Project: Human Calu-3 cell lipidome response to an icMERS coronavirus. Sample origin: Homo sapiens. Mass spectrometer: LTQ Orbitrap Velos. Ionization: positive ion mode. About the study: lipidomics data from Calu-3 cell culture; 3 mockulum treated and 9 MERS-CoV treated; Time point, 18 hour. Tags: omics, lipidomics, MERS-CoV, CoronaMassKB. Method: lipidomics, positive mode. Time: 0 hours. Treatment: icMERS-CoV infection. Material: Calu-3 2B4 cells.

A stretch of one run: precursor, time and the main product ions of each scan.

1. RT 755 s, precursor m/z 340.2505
[165.1025,7]
[179.0974,15]
[193.1264,17]
[207.0424,27]
[219.1589,7]
[221.0920,19]
[235.1848,42]
[249.0746,19]
[263.1679,12]
[304.2367,7]
[305.2577,60]
[312.3242,10]
[322.2300,100]
[323.1925,50]

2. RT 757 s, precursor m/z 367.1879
[201.1419,3]
[245.0783,36]
[307.2213,3]
[309.2076,9]
[321.2612,22]
[331.3008,9]
[349.2979,100]

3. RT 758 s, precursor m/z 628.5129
[140.1153,5]
[341.3193,3]
[377.3732,6]
[474.5201,7]
[489.4763,30]
[490.4870,5]
[515.4667,11]
[516.4818,100]
[517.4561,14]
[611.5112,7]

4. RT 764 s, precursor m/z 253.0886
[59.0910,9]
[138.0707,5]
[141.0367,6]
[151.1063,7]
[193.0406,18]
[195.0489,33]
[196.2093,9]
[197.1700,7]
[207.1842,9]
[211.0135,29]
[217.2364,24]
[225.1775,7]
[235.1479,100]
[236.2391,12]

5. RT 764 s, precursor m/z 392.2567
[306.1812,19]
[307.1847,64]
[308.1868,100]
[309.1720,5]
[374.2426,10]

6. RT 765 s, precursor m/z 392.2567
[289.2092,4]
[290.2086,8]
[306.2181,7]
[307.2422,26]
[308.2322,39]
[309.1768,4]
[374.3075,100]

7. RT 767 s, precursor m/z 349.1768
[123.1262,5]
[137.0749,4]
[182.1159,4]
[219.2122,5]
[289.1778,10]
[291.1909,49]
[293.1873,5]
[303.3116,20]
[305.2799,4]
[313.2945,8]
[321.3268,5]
[330.3364,6]
[331.2875,100]
[349.1783,35]

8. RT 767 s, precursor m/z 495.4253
[128.9534,100]
[219.2239,5]
[232.0288,6]
[255.7419,5]
[293.7384,5]
[307.3564,6]
[349.1764,16]
[383.1406,11]
[385.3074,6]
[402.3357,15]
[403.3255,6]
[420.3456,7]
[437.3724,9]
[439.2025,23]

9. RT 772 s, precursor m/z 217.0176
[69.0989,7]
[135.1227,7]
[147.1134,10]
[149.1321,9]
[155.0788,58]
[157.0532,100]
[158.0094,20]
[161.0887,20]
[173.0854,59]
[174.0990,7]
[175.1287,43]
[175.9797,73]
[189.2271,21]
[199.0718,90]

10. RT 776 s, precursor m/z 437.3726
[377.3083,5]
[384.3284,12]
[385.3864,4]
[392.2937,39]
[401.3102,3]
[402.4626,59]
[403.3847,4]
[419.4085,100]
[420.3901,61]

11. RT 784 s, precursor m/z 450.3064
[128.9530,29]
[163.0165,25]
[178.8220,18]
[308.1978,72]
[311.2861,18]
[365.1566,23]
[374.2432,43]
[376.3114,25]
[391.2241,100]
[392.2542,67]

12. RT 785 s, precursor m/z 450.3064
[314.3111,9]
[349.2402,5]
[361.2705,4]
[362.2876,4]
[365.0975,24]
[390.2787,12]
[391.2418,34]
[392.2491,100]
[402.6783,4]
[414.3563,5]
[417.9588,4]
[432.3302,48]
[433.4306,12]
[442.4617,4]

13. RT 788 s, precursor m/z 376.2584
[209.2367,14]
[220.2674,5]
[270.2903,6]
[275.2026,6]
[292.2531,10]
[293.2160,100]
[294.2634,6]
[302.2132,46]
[303.2377,9]
[316.2862,4]
[317.3441,4]
[341.3867,4]
[358.3151,97]
[359.3165,42]

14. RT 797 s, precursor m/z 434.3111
[171.1771,15]
[185.0285,4]
[323.0435,8]
[349.2370,100]
[350.2017,13]
[375.3806,3]
[376.2766,10]
[416.3325,17]
[417.4410,23]
[418.3838,4]
[425.3540,3]

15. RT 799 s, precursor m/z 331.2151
[130.0817,10]
[149.0611,18]
[207.2546,8]
[217.1077,9]
[247.1926,9]
[252.9989,39]
[255.0227,12]
[270.1950,9]
[271.2791,61]
[285.3380,10]
[295.2340,41]
[303.2756,19]
[313.2851,100]
[314.3115,16]

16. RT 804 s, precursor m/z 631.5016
[437.4091,7]
[492.3780,61]
[493.4961,8]
[503.4489,9]
[518.4814,9]
[519.4084,100]
[520.4888,23]
[526.5244,7]
[547.2023,8]
[573.4858,7]
[584.6614,20]
[585.6390,11]
[613.4929,21]
[614.4881,9]

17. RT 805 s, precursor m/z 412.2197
[257.0898,4]
[313.1526,20]
[355.1504,100]
[356.1583,78]
[369.2151,4]
[412.2207,80]

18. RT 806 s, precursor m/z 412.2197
[313.1124,8]
[355.1441,37]
[356.1383,100]
[369.2035,15]

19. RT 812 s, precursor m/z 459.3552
[128.9536,3]
[347.1401,15]
[403.2029,100]
[459.3553,98]

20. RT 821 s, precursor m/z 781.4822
[349.0905,15]
[390.2894,100]
[455.2000,14]
[665.5147,17]
[697.2740,36]
[698.6772,17]
[721.2537,23]
[722.5691,23]
[723.4927,20]
[737.2174,26]
[739.5278,16]
[759.1244,12]
[763.4092,47]
[764.3517,21]

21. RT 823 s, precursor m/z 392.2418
[306.1809,29]
[307.1846,95]
[308.1873,56]
[374.2440,4]
[392.2449,100]

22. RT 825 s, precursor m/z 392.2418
[289.1804,5]
[290.1829,5]
[306.2343,29]
[307.2165,100]
[308.1650,50]
[309.1403,5]
[363.2766,5]
[374.2582,32]

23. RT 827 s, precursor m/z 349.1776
[223.1979,7]
[227.1229,8]
[233.2744,7]
[246.9493,7]
[275.2986,6]
[277.3148,7]
[288.2483,6]
[289.3159,12]
[291.2879,18]
[303.3426,15]
[307.3340,8]
[313.3002,17]
[321.3674,14]
[331.4020,100]

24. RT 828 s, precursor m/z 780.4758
[391.3021,34]
[412.3143,22]
[502.7456,29]
[695.1356,54]
[696.1953,45]
[698.4786,36]
[720.5174,28]
[721.7441,25]
[722.5864,29]
[739.3628,30]
[745.6345,26]
[750.2917,29]
[762.4667,22]
[763.4872,100]

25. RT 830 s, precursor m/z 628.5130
[377.2429,4]
[474.4305,13]
[489.3907,11]
[515.4958,6]
[516.4094,100]
[517.4239,20]
[543.3837,4]
[544.3970,3]
[610.3695,3]
[611.3904,6]
[613.5776,4]

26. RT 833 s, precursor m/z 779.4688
[517.3920,27]
[580.7240,100]
[591.3221,30]
[592.7125,43]
[594.8598,62]
[606.5576,30]
[694.2101,23]
[695.3498,27]
[719.5184,27]
[721.6406,27]
[735.1126,24]
[736.5747,32]
[761.3596,53]
[762.7525,27]

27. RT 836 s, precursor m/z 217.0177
[111.0719,11]
[114.0360,5]
[147.1601,11]
[149.1053,10]
[155.0768,52]
[157.0841,100]
[158.0642,8]
[159.0068,6]
[161.1668,7]
[173.1484,65]
[175.2061,18]
[175.9649,45]
[189.2200,8]
[199.1581,83]

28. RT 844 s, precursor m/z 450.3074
[349.1384,4]
[365.1633,10]
[387.1391,7]
[390.2610,7]
[391.3350,52]
[392.3167,100]
[415.3978,4]
[432.3457,19]
[433.4119,8]

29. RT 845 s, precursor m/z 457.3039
[146.9411,6]
[325.3192,4]
[372.1894,3]
[383.3481,5]
[397.4540,7]
[399.2570,100]
[411.4777,3]
[421.4050,5]
[439.4457,17]
[440.4243,7]
[448.2488,11]
[449.1198,7]

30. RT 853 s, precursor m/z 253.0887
[59.0879,12]
[123.0638,11]
[137.0926,6]
[151.0681,7]
[176.9286,6]
[193.1354,19]
[195.0555,20]
[196.2142,8]
[207.2014,7]
[211.0394,26]
[217.1499,11]
[234.2761,6]
[235.1464,100]
[236.1989,7]
